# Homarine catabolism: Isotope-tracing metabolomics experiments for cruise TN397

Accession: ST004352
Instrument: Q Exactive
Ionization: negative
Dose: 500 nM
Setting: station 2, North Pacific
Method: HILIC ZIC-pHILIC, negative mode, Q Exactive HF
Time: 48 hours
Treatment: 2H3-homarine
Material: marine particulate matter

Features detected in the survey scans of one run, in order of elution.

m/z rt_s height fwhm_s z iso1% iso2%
93.020 492 8.2e4 7 - - -
135.055 492 7.1e4 33 - - -
68.024 492 6.9e4 10 - - -
135.970 492 6.5e4 27 - - -
210.059 493 1.9e5 11 - - -
61.027 493 9.2e4 16 - - -
100.003 493 7.5e4 34 - - -
96.019 493 5.7e4 25 - - -
116.034 493 6.0e4 12 - - -
61.036 494 9.1e4 40 - - -
177.040 494 5.0e4 9 - - -
254.882 495 3.8e5 20 - - -
111.055 495 1.8e5 22 - - -
61.003 495 1.3e5 6 - - -
182.824 495 7.5e4 13 - - -
82.960 495 6.9e4 34 - - -
161.046 496 9.0e4 28 - - -
96.008 496 8.4e4 23 - - -
292.005 496 5.0e4 27 - - -
61.043 497 6.0e4 8 - - -
77.968 498 6.8e4 53 - - -
61.017 499 4.1e5 4 - - -
72.008 500 7.5e4 27 - - -
136.947 500 6.0e4 37 - - -
173.046 500 5.3e4 16 - - -
61.027 501 9.3e4 19 - - -
202.073 501 6.4e4 11 - - -
190.073 501 6.2e4 7 - - -
137.046 501 5.3e4 24 - - -
158.046 501 5.0e4 16 - - -
61.115 502 2.2e5 22 - - -
174.906 502 1.4e5 26 - - -
135.894 502 6.1e4 17 - - -
116.071 503 4.9e5 28 - - -
176.904 503 1.7e5 24 - - -
138.030 504 6.5e4 29 - - -
471.943 504 6.1e4 27 - - -
92.032 504 5.1e4 20 - - -
73.016 504 6.4e4 14 - - -
161.082 504 5.2e4 14 - - -
167.012 505 5.3e5 55 - - -
66.009 505 1.9e5 5 - - -
259.130 505 5.1e4 21 - - -
129.038 505 5.0e4 8 - - -
228.070 506 6.2e4 8 - - -
239.140 506 5.5e4 8 - - -
134.894 508 3.5e5 90 - - -
167.836 508 8.0e4 26 - - -
187.097 508 6.0e4 24 - - -
154.086 508 5.5e4 38 - - -
61.027 509 7.6e4 22 - - -
102.055 510 1.8e5 49 - - -
136.039 512 1.2e5 8 - - -
184.994 512 1.1e5 13 - - -
132.867 512 9.6e4 42 - - -
171.831 512 6.0e4 13 - - -
96.920 512 5.6e4 17 - - -
136.990 513 1.3e5 13 - - -
169.833 513 9.6e4 26 - - -
146.045 513 9.2e4 20 - - -
136.891 514 1.3e5 47 - - -
326.007 514 1.0e5 20 - - -
170.996 514 9.2e4 38 - - -
284.268 514 6.5e4 48 - - -
61.005 514 5.8e4 18 - - -
202.073 514 5.3e4 24 - - -
81.045 515 2.0e5 42 - - -
123.067 515 5.7e4 19 - - -
164.046 515 5.3e4 8 - - -
214.081 515 6.2e4 18 - - -
130.956 517 4.0e5 32 - - -
132.953 517 1.6e5 41 - - -
324.009 517 1.1e5 18 - - -
138.874 517 5.0e4 24 - - -
134.864 518 7.1e4 36 - - -
200.094 518 5.1e4 14 - - -
158.046 518 5.1e4 13 - - -
328.169 518 5.0e4 10 - - -
109.040 519 6.0e5 17 1 8 -
136.051 519 2.6e5 9 - - -
98.035 519 6.1e4 18 - - -
184.062 519 5.6e4 6 - - -
150.055 520 6.2e4 23 - - -
280.060 520 5.3e4 25 - - -
99.019 523 1.3e5 26 - - -
96.921 523 5.3e4 6 - - -
180.052 525 4.2e5 12 - - -
178.036 525 1.1e5 17 - - -
258.056 525 9.1e4 18 - - -
210.931 526 3.2e5 45 - - -
256.059 526 2.4e5 19 - - -
61.036 526 8.4e4 21 - - -
216.029 526 5.1e4 12 - - -
61.002 527 2.3e5 5 - - -
278.055 527 1.3e5 13 - - -
242.078 527 1.0e5 16 - - -
330.919 528 8.1e4 30 - - -
154.017 529 5.4e5 35 - - -
152.001 529 6.2e4 53 - - -
280.052 529 6.0e4 11 - - -
